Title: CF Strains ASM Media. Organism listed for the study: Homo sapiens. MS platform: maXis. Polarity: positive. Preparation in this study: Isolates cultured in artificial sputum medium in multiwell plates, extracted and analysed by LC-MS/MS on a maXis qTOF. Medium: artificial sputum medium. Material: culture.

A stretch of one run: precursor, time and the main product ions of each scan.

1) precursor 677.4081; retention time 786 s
551.3257   100
495.2644   78
607.3907   75
663.4531   70
664.4563   30
608.3940   26
496.2645   24
439.2019   23
677.4015   18
552.3252   13
551.3887   8
524.7831   8
631.3976   7
634.5912   7
383.1510   7
606.8241   7
254.2485   6
538.3913   6
495.3618   6
549.4166   6
286.1828   6
344.7727   6

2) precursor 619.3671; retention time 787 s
619.3644   100
264.2680   87
616.5815   67
558.0153   55
540.0148   35
541.0104   35
309.9481   32
158.9674   31
475.9995   30
415.9765   29
243.1456   27
251.2401   27
455.9965   27
393.9765   25
282.2770   24
289.9381   24
617.4379   23
125.9929   23
266.7834   23
88.0491   23
236.2334   23
337.3318   23

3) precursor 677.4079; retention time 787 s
495.2637   100
551.3277   99
607.3907   81
664.4542   49
663.4512   46
608.3941   36
677.4042   27
496.2740   27
552.3329   21
439.2039   21
383.1468   12
440.2451   8
458.5032   7
655.4260   7
165.1620   7
631.3809   7
412.3840   7
237.7421   7
277.2644   7
367.8772   7
607.9857   7
118.0902   7

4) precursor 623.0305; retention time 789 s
264.2695   100
623.0287   79
415.9661   48
455.9843   45
540.0096   44
229.9268   39
620.3817   37
558.0149   35
619.3525   35
226.9442   34
351.9666   33
99.0955   30
334.9369   30
365.1633   30
248.9762   29
393.9891   29
400.2984   29
282.2754   27
495.9324   27
156.0111   27
270.9128   27
310.9844   27

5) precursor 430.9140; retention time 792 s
158.9611   100
226.9505   40
429.2817   28
90.9748   25
384.2212   14
429.2208   14
149.0274   13
346.7879   13
428.4099   12
81.0676   12
135.0788   12
158.0166   12
252.8720   12
428.3111   12
363.1233   11
161.1203   11
227.9572   11
217.9314   11
202.9103   11
261.1737   11
107.9694   10
415.1624   9

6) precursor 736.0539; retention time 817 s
644.0067   100
645.0063   19
115.0332   12
586.4799   8
301.8300   7
645.4944   7
626.9280   6
396.4106   6
184.0684   6
639.7950   6
646.1612   6
503.2774   6
625.8931   6
223.0405   6
370.8264   6
416.3859   6
580.7795   6
618.3963   5
588.6868   5
172.0277   5
659.1414   5
526.8892   5
